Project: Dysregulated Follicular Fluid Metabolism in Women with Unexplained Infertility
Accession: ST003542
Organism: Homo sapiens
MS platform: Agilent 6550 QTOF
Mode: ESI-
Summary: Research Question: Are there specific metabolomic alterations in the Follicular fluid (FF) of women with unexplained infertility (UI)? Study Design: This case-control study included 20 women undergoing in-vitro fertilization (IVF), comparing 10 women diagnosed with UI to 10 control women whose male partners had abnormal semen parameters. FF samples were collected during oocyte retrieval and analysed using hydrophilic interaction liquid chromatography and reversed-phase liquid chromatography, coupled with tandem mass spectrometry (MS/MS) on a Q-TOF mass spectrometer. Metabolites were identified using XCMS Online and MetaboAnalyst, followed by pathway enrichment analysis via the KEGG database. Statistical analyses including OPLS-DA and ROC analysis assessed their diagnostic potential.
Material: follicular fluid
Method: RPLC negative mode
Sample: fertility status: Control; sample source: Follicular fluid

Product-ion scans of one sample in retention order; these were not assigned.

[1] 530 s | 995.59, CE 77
Top: 255.23	279.23	303.23	281.24	196.03 | High: 140.01	305.23	282.25 | Mid: 280.23	304.23	214.04	227.20	279.20	306.25

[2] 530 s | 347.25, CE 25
Top: 206.98	326.98	306.99	130.99	288.98	163.14	187.01	268.98	290.98	118.99	233.02	330.00	280.98	186.99

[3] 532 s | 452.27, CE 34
Top: 255.23 | Mid: 196.03	256.23	140.01 | Low: 214.04	227.20	414.97

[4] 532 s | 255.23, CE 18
Top: 255.23 | Mid: 254.98	218.98	135.00 | Low: 206.98	219.83	186.05	216.99	236.99	197.99	139.00	191.00	214.99	203.82

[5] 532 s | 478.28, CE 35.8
Top: 255.23 | Mid: 256.23	224.06	281.24 | Low: 168.04	152.99

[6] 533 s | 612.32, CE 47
Top: 224.06	327.23 | High: 142.99	152.99	388.98	384.95	117.92	366.99	327.21	364.93	163.14	242.08	183.13	311.98

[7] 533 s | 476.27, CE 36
Top: 255.23 | Mid: 281.24	224.06	279.23 | Low: 168.04	282.24	152.99

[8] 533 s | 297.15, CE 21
Top: 297.14 | High: 183.01	184.01 | Mid: 185.00	297.22	278.98 | Low: 185.02	258.98	119.05	228.98	249.00	231.00	190.98	147.99

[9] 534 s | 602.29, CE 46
Top: 224.06 | High: 168.04	327.22	329.24	242.08	283.24	152.99	135.11 | Mid: 440.97	224.03	418.97	225.07	340.98	442.96

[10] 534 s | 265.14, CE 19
Top: 265.14 | Mid: 216.98	121.03	227.00	264.98	246.99	244.98	214.99	178.99	104.99	136.98	186.86	247.99	265.18

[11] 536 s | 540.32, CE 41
Top: 255.23 | Mid: 256.23	224.06 | Low: 168.04	152.99	242.07

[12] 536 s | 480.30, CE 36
Top: 255.23 | Mid: 256.23 | Low: 224.07	168.04	152.99

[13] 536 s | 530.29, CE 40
Top: 255.23 | Mid: 256.23	224.06 | Low: 168.04

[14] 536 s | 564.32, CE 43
Top: 279.23 | High: 281.24 | Mid: 280.23	224.06	282.25	152.99	281.21	168.04 | Low: 224.03	242.07

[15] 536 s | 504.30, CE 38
Top: 279.23	281.24 | Mid: 280.23	282.25	224.07	152.99	242.08 | Low: 168.04	168.02	225.06	196.04

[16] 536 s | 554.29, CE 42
Top: 279.23 | High: 281.24 | Mid: 280.23	224.06	282.24	152.99 | Low: 168.04	225.07	242.08	168.01	269.24

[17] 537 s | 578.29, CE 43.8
Top: 303.23	224.06 | High: 305.24	304.23	168.04 | Mid: 242.07	259.24	306.25	346.00	152.99	167.09	243.08	265.97	146.03

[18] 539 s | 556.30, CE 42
Top: 281.24 | Mid: 279.23	282.25	224.06 | Low: 242.08	168.04	280.23	281.19	152.99	168.02

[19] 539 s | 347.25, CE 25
Top: 171.00	285.25	175.00	300.95	288.96 | High: 111.00	347.20	264.95	139.01	149.09	199.00	240.94	291.08	269.14

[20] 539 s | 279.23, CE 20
Top: 279.23 | Mid: 171.00 | Low: 260.99	224.99	232.98	279.17	182.98	258.99	228.99	165.00	219.17	123.59	233.15	116.99

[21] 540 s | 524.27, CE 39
Top: 196.03	152.99 | High: 140.01	224.07	466.32	214.03	241.21	303.22	290.98	168.04	229.19	168.96	239.23	329.24

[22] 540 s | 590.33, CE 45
Top: 305.24 | High: 306.25 | Mid: 224.06	242.07	307.25	152.99	168.04	330.97	306.22 | Low: 362.95	166.98	303.00	306.99	270.08

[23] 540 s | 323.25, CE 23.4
Top: 183.01 | Mid: 197.02	149.09	184.01	198.02	323.16	218.98	261.21	212.04 | Low: 306.97	226.05	183.98	323.14	309.14

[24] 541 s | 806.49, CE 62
Top: 311.16 | Mid: 312.16	183.01	313.16 | Low: 184.01

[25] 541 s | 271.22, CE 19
Top: 225.22 | High: 271.22 | Mid: 226.22	204.97	144.98	204.99	168.99	271.18	216.98	223.20	225.19	220.98	233.00	178.98

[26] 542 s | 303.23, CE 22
Top: 303.22 | High: 282.97	262.97	216.98	234.99	266.98	191.09	135.11	186.01	241.98	226.98 | Mid: 284.96	216.95	205.19

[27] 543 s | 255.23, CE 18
Top: 255.23 | Mid: 255.19	152.99 | Low: 190.99	231.01	211.01	193.00	235.00	178.98	201.83	197.11	217.00	212.99	254.98

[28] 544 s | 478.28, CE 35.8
Top: 255.23 | Mid: 256.23	224.06 | Low: 281.24	168.04	152.99

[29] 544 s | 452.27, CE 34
Top: 255.23 | Mid: 256.23	140.01	196.03	152.99	290.98 | Low: 214.04	255.17	279.23	171.00	115.04	414.94	208.97	155.14

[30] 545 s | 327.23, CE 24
Top: 240.98	327.17	185.01 | High: 202.99	216.97	327.23	104.98	284.24	139.63	289.02	267.98	299.19 | Mid: 283.24	135.12

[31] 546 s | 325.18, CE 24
Top: 325.18 | High: 183.01 | Mid: 184.01 | Low: 197.02	185.00	198.03	182.98	169.99	202.98	214.04	185.01	149.09	119.04	261.22

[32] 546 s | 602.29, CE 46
Top: 168.04	224.06 | High: 329.24	283.24	152.99	327.23	242.08 | Mid: 330.25	300.98	340.98	142.99	340.93	426.95	107.08

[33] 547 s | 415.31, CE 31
Top: 415.31 | Mid: 162.83	160.84	415.25	248.99	301.21	216.96	228.98 | Low: 243.00	244.98	187.13	350.98	207.06	149.99

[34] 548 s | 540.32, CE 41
Top: 255.23 | Mid: 256.23	224.06 | Low: 168.04	152.99	257.23	242.08

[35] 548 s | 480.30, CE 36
Top: 255.23 | Mid: 256.23	224.06	168.04 | Low: 152.99	255.29

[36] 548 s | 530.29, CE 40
Top: 255.23 | Mid: 256.23	224.07 | Low: 255.29	168.04	255.31	152.99

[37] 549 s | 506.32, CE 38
Top: 281.24 | Mid: 282.25	224.06	152.99	168.04	283.25 | Low: 224.03

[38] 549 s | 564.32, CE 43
Top: 281.24 | High: 279.23 | Mid: 282.24	224.06 | Low: 280.23	168.04	152.99	242.07

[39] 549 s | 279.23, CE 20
Top: 279.23 | Mid: 109.03 | Low: 189.99	116.99	110.98	240.99	172.13	140.99	216.99	166.98	126.69	151.02	123.29	190.99

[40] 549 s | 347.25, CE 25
Top: 123.34	280.97	197.98	108.98 | High: 219.01	187.02	288.95	179.09	182.98	302.98	310.99	308.98	159.12	328.99

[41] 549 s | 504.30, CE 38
Top: 281.24 | Mid: 279.23	282.24	224.06	152.99	168.04	280.23 | Low: 242.08	225.07

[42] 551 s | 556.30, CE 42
Top: 281.24 | Mid: 282.24	224.06	279.23	168.04 | Low: 283.25

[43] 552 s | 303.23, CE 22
Top: 213.97	238.97	264.98	303.23	198.93	284.97	149.12 | High: 262.99	117.01	163.07	231.20	182.12	263.99	133.00

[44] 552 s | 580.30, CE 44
Top: 305.24 | Mid: 307.25	306.25	224.06	303.23	152.99	168.04 | Low: 242.08	308.26	306.21	224.03	225.07	260.24	261.25

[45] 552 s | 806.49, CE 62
Top: 311.16 | Mid: 312.16	183.01	313.16

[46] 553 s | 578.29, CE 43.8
Top: 305.24 | High: 224.06 | Mid: 306.24	303.23	168.04	307.25	242.08	152.99	304.23	259.24 | Low: 162.83	304.18	124.16	306.21

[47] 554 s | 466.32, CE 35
Top: 168.04 | High: 466.32	377.24	269.25	278.98 | Mid: 378.24	162.83	168.01	134.98	171.84	224.06	171.11	233.87	169.04

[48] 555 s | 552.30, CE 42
Top: 281.24	279.23 | Mid: 224.06	269.24	280.23	168.04	152.99 | Low: 242.07	270.24

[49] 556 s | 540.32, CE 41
Top: 255.23 | Mid: 256.23	224.06 | Low: 168.04	152.99	256.20

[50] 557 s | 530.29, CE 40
Top: 255.23 | Mid: 256.23	224.06 | Low: 168.04	257.23	152.99	255.31

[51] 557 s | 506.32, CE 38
Top: 281.24 | Mid: 282.25	283.26	224.06 | Low: 152.99	168.04	242.07	279.23	283.20	224.03

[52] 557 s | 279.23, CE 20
Top: 279.23 | Mid: 240.98	260.99	260.96	166.98	204.99	278.98	210.97	261.21	135.00 | Low: 192.99	115.00	110.14	176.99

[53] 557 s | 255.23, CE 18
Top: 255.23 | Mid: 117.43	180.97	115.86 | Low: 218.99	149.09	115.05	112.99	148.99	113.08	190.98	225.17	201.83	169.02

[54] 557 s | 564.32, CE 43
Top: 281.24 | Mid: 282.25	279.23	224.06	168.04	280.23 | Low: 283.26	152.99

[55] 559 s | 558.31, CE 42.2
Top: 281.24	283.26 | Mid: 282.25	284.26	224.06	152.99	168.04 | Low: 242.07	285.26	225.06

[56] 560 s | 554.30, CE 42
Top: 281.24 | Mid: 279.23	282.25	224.06	269.24	283.26	168.04 | Low: 280.23	152.99

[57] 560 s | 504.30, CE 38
Top: 281.24 | Mid: 282.25	279.23	224.06	283.26	168.04 | Low: 152.99	280.23

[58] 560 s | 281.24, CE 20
Top: 281.24 | Mid: 281.18	132.99	240.98	181.12	128.98	225.22 | Low: 237.22	280.98	172.99	237.20	233.00	280.95	216.95

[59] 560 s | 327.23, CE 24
Top: 327.18 | High: 185.00 | Mid: 119.04	291.00	154.99	183.00	255.21	199.00	243.18	308.89	285.25	186.01	200.04	240.98

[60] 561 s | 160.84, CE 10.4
Top: 160.84 | Mid: 118.03	133.02	160.81 | Low: 116.89	119.01
